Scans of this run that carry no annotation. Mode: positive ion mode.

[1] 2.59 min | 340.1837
15–50 %: 70.071 / 130.054 / 147.082 / 155.097 / 249.101 / 288.111 / 305.137 / 323.149
> 50 %: 110.076 / 266.127

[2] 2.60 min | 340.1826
4–15 %: 147.080
15–50 %: 70.072 / 130.055 / 249.101 / 266.128 / 288.112 / 305.139 / 323.149
> 50 %: 110.076 / 155.097

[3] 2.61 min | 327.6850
4–15 %: 70.072 / 129.108 / 156.081 / 209.108
15–50 %: 86.102 / 116.076 / 185.167 / 227.116
> 50 %: 84.087 / 110.076

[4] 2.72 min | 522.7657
15–50 %: 131.123 / 148.065 / 185.096 / 235.098 / 240.138 / 242.154 / 373.176
> 50 %: 86.103 / 129.107 / 332.147

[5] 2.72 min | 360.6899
4–15 %: 235.122
15–50 %: 70.071 / 84.051 / 84.086 / 86.103 / 116.075 / 176.121 / 226.121
> 50 %: 110.076 / 129.107

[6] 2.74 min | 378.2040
≤ 4 %: 72.088 / 129.108 / 221.105 / 236.148
4–15 %: 70.072 / 110.077 / 137.084
15–50 %: 116.075 / 235.147
> 50 %: 136.080

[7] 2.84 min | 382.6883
4–15 %: 86.102 / 183.153 / 286.178
15–50 %: 70.072 / 110.076 / 266.128 / 272.164
> 50 %: 127.091 / 155.087 / 215.143

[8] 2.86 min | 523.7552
4–15 %: 201.127 / 244.097
15–50 %: 70.072 / 129.107 / 133.065 / 218.125 / 244.132 / 245.117 / 314.173
> 50 %: 217.122

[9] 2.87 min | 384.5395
15–50 %: 70.072 / 127.091 / 235.122 / 259.138 / 272.163 / 363.180
> 50 %: 110.076 / 155.092 / 215.143 / 266.128

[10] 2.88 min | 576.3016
4–15 %: 259.139
15–50 %: 110.076 / 155.096 / 235.122 / 266.128 / 315.171 / 363.180 / 428.215
> 50 %: 217.122 / 314.174

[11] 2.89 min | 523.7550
15–50 %: 70.071 / 86.102 / 110.076 / 129.106 / 133.065 / 147.080 / 227.115 / 314.175
> 50 %: 217.122 / 244.132

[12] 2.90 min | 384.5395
15–50 %: 70.072 / 127.092 / 235.123 / 259.139 / 272.164 / 363.180
> 50 %: 110.076 / 155.091 / 215.143 / 266.127

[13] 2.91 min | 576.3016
15–50 %: 110.076 / 155.097 / 235.122 / 266.128 / 331.164 / 363.180 / 428.216 / 573.315
> 50 %: 217.123 / 314.174

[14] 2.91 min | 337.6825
15–50 %: 70.072 / 72.088 / 227.106 / 261.128
> 50 %: 130.054 / 136.080 / 143.122 / 147.081 / 233.132 / 244.132

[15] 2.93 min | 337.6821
15–50 %: 72.088 / 136.080 / 227.107 / 261.128
> 50 %: 70.072 / 130.054 / 143.122 / 147.080 / 233.131 / 244.132

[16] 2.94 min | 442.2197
15–50 %: 102.060 / 199.077 / 203.107 / 245.079
> 50 %: 84.050 / 86.102 / 110.076 / 129.107 / 217.085 / 235.122

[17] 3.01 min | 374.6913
15–50 %: 70.072 / 120.085 / 129.107 / 130.091 / 147.118 / 185.096 / 217.137 / 233.099
> 50 %: 167.086 / 244.169

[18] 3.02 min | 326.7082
15–50 %: 72.088 / 213.163 / 227.106
> 50 %: 70.072 / 86.102 / 130.055 / 147.081 / 169.138 / 185.169 / 244.133

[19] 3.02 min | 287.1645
15–50 %: 110.076 / 112.092 / 120.086 / 127.091 / 155.086 / 169.112
> 50 %: 70.072 / 116.075 / 186.139 / 214.133

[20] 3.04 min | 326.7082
15–50 %: 72.088 / 213.164 / 227.106
> 50 %: 70.072 / 86.102 / 130.054 / 147.081 / 169.138 / 185.169 / 244.133

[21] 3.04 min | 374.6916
4–15 %: 245.172
15–50 %: 70.072 / 129.107 / 130.091 / 147.117 / 185.096 / 217.137 / 233.099
> 50 %: 167.086 / 244.169

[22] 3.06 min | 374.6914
15–50 %: 70.072 / 120.086 / 129.107 / 130.091 / 147.118 / 185.096 / 217.136 / 233.099
> 50 %: 167.086 / 244.169

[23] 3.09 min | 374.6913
15–50 %: 70.072 / 120.086 / 129.107 / 130.091 / 147.117 / 185.096 / 217.137 / 233.099
> 50 %: 167.086 / 244.169

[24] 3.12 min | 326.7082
15–50 %: 72.087 / 213.163 / 227.107
> 50 %: 70.072 / 86.102 / 130.055 / 147.081 / 169.138 / 185.169 / 244.132

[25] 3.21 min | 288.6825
4–15 %: 86.103 / 111.080 / 179.141 / 224.162
15–50 %: 70.072 / 116.076 / 178.138 / 223.159 / 251.153
> 50 %: 110.076

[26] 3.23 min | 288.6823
4–15 %: 70.072 / 86.102 / 111.078 / 206.133 / 224.161
15–50 %: 116.076 / 178.138 / 223.159 / 251.153
> 50 %: 110.076

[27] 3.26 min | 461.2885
4–15 %: 264.146
15–50 %: 70.072 / 110.076 / 169.139 / 197.133 / 223.159 / 229.158 / 251.153
> 50 %: 263.142 / 360.195

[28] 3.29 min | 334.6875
15–50 %: 70.072 / 86.103 / 125.076 / 156.107 / 167.086 / 184.111 / 212.106 / 229.158 / 309.148
> 50 %: 201.127

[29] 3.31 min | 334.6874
15–50 %: 70.072 / 86.102 / 125.076 / 141.108 / 156.107 / 167.086 / 184.111 / 212.107 / 229.157
> 50 %: 201.127

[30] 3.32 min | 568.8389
4–15 %: 70.072 / 129.107 / 133.065 / 213.091 / 231.121 / 469.250
15–50 %: 226.122 / 339.205 / 468.247
> 50 %: 230.117

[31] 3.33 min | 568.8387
4–15 %: 70.072 / 129.107 / 133.065 / 231.120 / 469.249
15–50 %: 213.091 / 226.123 / 339.205 / 468.247
> 50 %: 230.117

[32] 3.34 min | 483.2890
4–15 %: 129.107 / 155.086 / 216.147 / 391.239
15–50 %: 70.072 / 86.103 / 183.153 / 211.148 / 308.198
> 50 %: 215.142

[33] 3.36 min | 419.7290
15–50 %: 70.072 / 213.090 / 245.132 / 252.137 / 337.227 / 399.205
> 50 %: 155.086 / 183.154 / 217.137 / 230.117

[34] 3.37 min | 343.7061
15–50 %: 112.092 / 127.091 / 155.086 / 169.113 / 186.139 / 197.107 / 217.137 / 229.158
> 50 %: 70.072 / 214.133

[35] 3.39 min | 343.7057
4–15 %: 217.137
15–50 %: 112.092 / 127.091 / 155.086 / 186.139 / 197.108 / 229.158
> 50 %: 70.072 / 169.113 / 214.134

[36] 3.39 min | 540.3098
4–15 %: 183.153 / 228.138 / 409.247 / 537.303
15–50 %: 86.102 / 155.122 / 183.117 / 308.200
> 50 %: 200.143 / 215.143

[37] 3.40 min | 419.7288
15–50 %: 183.154 / 213.091 / 217.137 / 245.132 / 252.137 / 337.225 / 399.206
> 50 %: 70.071 / 155.086 / 230.117

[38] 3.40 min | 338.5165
4–15 %: 120.086 / 130.091 / 217.138 / 266.165
15–50 %: 70.072 / 84.087 / 129.107 / 147.117 / 244.169
> 50 %: 110.076

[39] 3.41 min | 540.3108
4–15 %: 70.072 / 183.117 / 183.153 / 211.148 / 409.245
15–50 %: 86.102 / 155.123 / 308.201
> 50 %: 200.143 / 215.143

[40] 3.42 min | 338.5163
4–15 %: 120.086 / 130.092 / 217.136 / 266.164
15–50 %: 70.072 / 84.087 / 129.107 / 147.117 / 244.170
> 50 %: 110.077

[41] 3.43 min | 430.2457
4–15 %: 70.071 / 102.096 / 115.044 / 217.130 / 242.144 / 263.141 / 430.244
15–50 %: 123.123 / 159.070
> 50 %: 216.127

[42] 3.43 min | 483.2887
4–15 %: 195.119 / 294.185 / 312.194 / 409.248
15–50 %: 70.071 / 86.103 / 183.153 / 211.148 / 308.200
> 50 %: 215.143

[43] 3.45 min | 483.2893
4–15 %: 312.192 / 391.237 / 409.247 / 426.273
15–50 %: 70.072 / 183.153 / 211.148 / 216.144 / 308.199
> 50 %: 215.143

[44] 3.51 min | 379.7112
15–50 %: 72.087 / 120.086 / 143.123 / 171.118 / 199.112 / 227.107 / 245.131 / 268.170
> 50 %: 70.072 / 217.137

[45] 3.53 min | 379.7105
15–50 %: 72.087 / 120.085 / 143.122 / 169.101 / 171.116 / 199.112 / 227.106 / 245.131
> 50 %: 70.071 / 217.137

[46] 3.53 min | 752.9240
15–50 %: 217.137 / 226.123 / 227.106 / 340.165 / 453.247 / 588.304 / 638.352 / 653.363
> 50 %: 215.143 / 344.184

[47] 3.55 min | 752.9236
4–15 %: 316.189 / 588.305
15–50 %: 226.121 / 229.159 / 340.163 / 344.184 / 453.248 / 638.352 / 653.365
> 50 %: 215.143

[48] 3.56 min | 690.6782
15–50 %: 120.086 / 183.154 / 211.147 / 223.159 / 251.154 / 269.111 / 331.164 / 429.217
> 50 %: 229.158 / 428.217

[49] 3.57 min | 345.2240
4–15 %: 138.070 / 229.157 / 252.156
15–50 %: 70.072 / 116.076 / 166.066 / 178.139
> 50 %: 110.077 / 223.159 / 251.154

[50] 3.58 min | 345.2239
4–15 %: 86.103 / 166.066 / 234.127
15–50 %: 70.072 / 116.075 / 178.138 / 229.158
> 50 %: 110.077 / 223.159 / 251.154

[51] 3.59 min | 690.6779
4–15 %: 110.076 / 269.110 / 429.216
15–50 %: 215.144 / 223.160 / 251.154 / 331.164 / 439.296
> 50 %: 229.158 / 428.215

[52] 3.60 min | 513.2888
4–15 %: 246.122
15–50 %: 70.072 / 120.085 / 171.154 / 217.137 / 342.184 / 427.272 / 455.266 / 472.293
> 50 %: 245.118

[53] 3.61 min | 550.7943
15–50 %: 70.072 / 136.080 / 155.086 / 183.154 / 213.091 / 217.137 / 235.147 / 337.227 / 365.221
> 50 %: 230.117

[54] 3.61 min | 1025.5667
4–15 %: 455.266 / 584.328 / 653.402 / 829.436
15–50 %: 583.325 / 781.461 / 782.465 / 828.434
> 50 %: 827.430 / 1025.567

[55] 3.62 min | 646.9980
15–50 %: 120.085 / 217.137 / 235.121 / 266.127 / 331.163 / 363.180 / 567.303 / 616.830
> 50 %: 229.159 / 428.216

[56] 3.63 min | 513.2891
15–50 %: 70.072 / 120.086 / 171.154 / 195.117 / 217.137 / 342.184 / 427.273 / 455.267 / 472.294
> 50 %: 245.119

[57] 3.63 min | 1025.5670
4–15 %: 455.267 / 584.328 / 653.403 / 829.436
15–50 %: 583.325 / 781.462 / 782.465 / 828.435
> 50 %: 827.431 / 1025.568

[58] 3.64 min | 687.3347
4–15 %: 70.072 / 230.162 / 288.121 / 309.149 / 428.215
15–50 %: 212.106 / 217.085 / 440.253 / 534.223
> 50 %: 229.158

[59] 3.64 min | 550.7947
15–50 %: 136.080 / 155.086 / 183.153 / 213.091 / 217.138 / 235.147 / 245.131 / 337.226 / 365.220
> 50 %: 230.117

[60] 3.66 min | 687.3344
4–15 %: 70.071 / 120.086 / 230.162 / 288.123 / 440.252
15–50 %: 212.106 / 217.086 / 428.216 / 534.222
> 50 %: 229.158

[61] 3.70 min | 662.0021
15–50 %: 120.086 / 183.154 / 211.148 / 245.129 / 269.111 / 326.211 / 360.200 / 380.176
> 50 %: 244.133 / 341.185

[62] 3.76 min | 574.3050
15–50 %: 70.072 / 187.113 / 215.143 / 302.153 / 426.222 / 426.721 / 475.748
> 50 %: 171.153 / 474.744 / 475.247

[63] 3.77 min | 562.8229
15–50 %: 120.086 / 217.137
> 50 %: 171.154 / 199.112 / 227.107 / 245.131 / 342.184 / 344.184 / 455.267 / 472.294

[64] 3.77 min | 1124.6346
4–15 %: 455.266 / 472.242 / 584.328
15–50 %: 583.325 / 782.465 / 928.504
> 50 %: 781.461 / 926.498 / 927.502 / 1124.635

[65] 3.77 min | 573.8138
15–50 %: 70.073 / 72.087 / 199.148 / 217.137 / 426.219 / 426.721 / 475.750
> 50 %: 171.153 / 474.747 / 475.246

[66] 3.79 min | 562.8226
15–50 %: 70.072 / 120.085
> 50 %: 171.153 / 199.111 / 227.106 / 245.129 / 342.184 / 344.185 / 455.267 / 472.293

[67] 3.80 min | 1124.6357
4–15 %: 344.185 / 455.269 / 928.503
15–50 %: 583.325 / 584.327 / 782.464
> 50 %: 781.461 / 926.498 / 927.501 / 1124.634

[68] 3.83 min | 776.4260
4–15 %: 120.086 / 197.132 / 296.200 / 455.268 / 626.351
15–50 %: 230.118 / 331.166 / 583.325 / 725.419
> 50 %: 245.117

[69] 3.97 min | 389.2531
4–15 %: 70.072 / 130.069 / 132.086 / 156.085 / 183.097 / 188.145 / 229.102
15–50 %: 184.080 / 387.239
> 50 %: 389.252

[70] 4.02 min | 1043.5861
4–15 %: 246.119 / 342.185 / 455.268 / 472.292 / 638.359
15–50 %: 583.326 / 584.331 / 827.430 / 828.428
> 50 %: 245.117

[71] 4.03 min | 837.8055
4–15 %: 340.164 / 453.245 / 455.266 / 584.328
15–50 %: 246.118 / 342.185 / 583.324 / 653.360 / 827.437
> 50 %: 245.117

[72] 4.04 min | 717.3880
15–50 %: 169.138 / 310.140 / 342.185 / 381.219 / 410.212 / 508.279 / 583.321 / 584.325
> 50 %: 245.117 / 409.210

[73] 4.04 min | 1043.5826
4–15 %: 342.186 / 355.161 / 455.266 / 584.328 / 829.441
15–50 %: 246.118 / 583.327 / 827.430 / 828.436
> 50 %: 245.117

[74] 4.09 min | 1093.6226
4–15 %: 229.123 / 584.331 / 638.356 / 1032.613
15–50 %: 227.107 / 345.188 / 583.324 / 926.496 / 927.501
> 50 %: 344.183

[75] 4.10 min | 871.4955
4–15 %: 638.358 / 654.361
15–50 %: 227.104 / 340.166 / 345.191 / 453.246 / 583.325 / 635.354 / 653.358
> 50 %: 344.186

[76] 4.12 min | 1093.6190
4–15 %: 342.183 / 638.347 / 865.479
15–50 %: 227.106 / 345.189 / 583.320 / 584.329 / 926.497 / 927.506
> 50 %: 344.183

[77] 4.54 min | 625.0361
≤ 4 %: 393.973 / 413.978 / 455.988 / 475.995 / 541.009 / 558.017
4–15 %: 477.991 / 540.007
15–50 %: 623.033
> 50 %: 622.029

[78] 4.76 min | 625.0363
≤ 4 %: 393.972 / 413.977 / 455.988 / 475.995 / 477.990 / 541.009 / 558.017
4–15 %: 540.007
15–50 %: 623.032
> 50 %: 622.029

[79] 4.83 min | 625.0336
≤ 4 %: 393.973 / 415.975 / 455.988 / 475.993 / 477.990 / 541.011 / 558.017
4–15 %: 540.007
15–50 %: 623.032
> 50 %: 622.029

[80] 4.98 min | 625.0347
≤ 4 %: 393.972 / 415.974 / 455.988 / 475.995 / 477.991 / 541.008 / 558.017
4–15 %: 540.007
15–50 %: 623.032
> 50 %: 622.030

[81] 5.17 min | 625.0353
≤ 4 %: 393.972 / 413.979 / 455.989 / 475.995 / 477.991 / 541.009 / 558.017
4–15 %: 540.007
15–50 %: 623.032
> 50 %: 622.029

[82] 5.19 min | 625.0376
≤ 4 %: 393.972 / 413.978 / 455.989 / 475.995 / 477.991 / 541.008 / 558.017
4–15 %: 540.007
15–50 %: 623.032
> 50 %: 622.029

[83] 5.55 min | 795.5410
≤ 4 %: 795.402
4–15 %: 795.446
> 50 %: 795.545

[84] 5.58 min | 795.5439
> 50 %: 795.544

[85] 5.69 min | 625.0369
≤ 4 %: 393.973 / 415.976 / 455.989 / 475.995 / 477.990 / 541.009 / 558.017
4–15 %: 540.007
15–50 %: 623.033
> 50 %: 622.030

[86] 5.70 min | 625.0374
≤ 4 %: 393.972 / 413.978 / 415.975 / 455.991 / 475.994
4–15 %: 477.990 / 540.007 / 558.018
15–50 %: 623.033
> 50 %: 622.030

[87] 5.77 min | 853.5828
4–15 %: 853.453
> 50 %: 853.587

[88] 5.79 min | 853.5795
≤ 4 %: 853.448
> 50 %: 853.587

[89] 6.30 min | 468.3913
4–15 %: 85.072 / 89.065 / 177.117 / 312.301
15–50 %: 133.091 / 283.177 / 311.296 / 328.321 / 369.361
> 50 %: 368.355

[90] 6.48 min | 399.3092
4–15 %: 115.969 / 311.299
> 50 %: 399.309

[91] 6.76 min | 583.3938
≤ 4 %: 175.138 / 311.297
4–15 %: 368.357 / 369.359 / 558.022
> 50 %: 583.395

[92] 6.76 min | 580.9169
15–50 %: 311.297 / 369.362
> 50 %: 368.354

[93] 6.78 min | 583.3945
4–15 %: 123.123 / 311.300 / 369.360 / 558.015
15–50 %: 368.354
> 50 %: 583.395

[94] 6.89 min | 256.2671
≤ 4 %: 74.069
4–15 %: 88.081 / 102.097 / 116.111
> 50 %: 256.267

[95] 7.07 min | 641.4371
≤ 4 %: 117.096 / 186.127
> 50 %: 641.437

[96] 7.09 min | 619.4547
4–15 %: 331.956 / 413.977 / 415.974 / 541.011
15–50 %: 393.971 / 455.988 / 475.995 / 477.990 / 558.017
> 50 %: 540.007

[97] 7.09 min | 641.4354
≤ 4 %: 117.097 / 175.138 / 255.157 / 313.198 / 447.297 / 487.326
> 50 %: 641.438

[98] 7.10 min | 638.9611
15–50 %: 59.056 / 233.175 / 487.323
> 50 %: 117.096 / 175.137

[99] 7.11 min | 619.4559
4–15 %: 331.957 / 413.977 / 415.974 / 541.011
15–50 %: 393.972 / 455.990 / 475.996 / 477.991 / 558.019
> 50 %: 540.007

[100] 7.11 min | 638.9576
15–50 %: 233.181 / 447.289
> 50 %: 117.097 / 175.137

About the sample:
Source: Staphylococcus aureus
Acquired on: maXis
Preparation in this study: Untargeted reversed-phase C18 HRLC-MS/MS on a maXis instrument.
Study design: Untargeted metabolomics of Staphylococcus aureus grown in cation-adjusted Mueller-Hinton broth (CA-MHB) as part of an antimicrobial resistance metabolomics project.
Medium: CA-MHB
Method: RP-C18 untargeted HRLC-MS/MS, maXis
Study: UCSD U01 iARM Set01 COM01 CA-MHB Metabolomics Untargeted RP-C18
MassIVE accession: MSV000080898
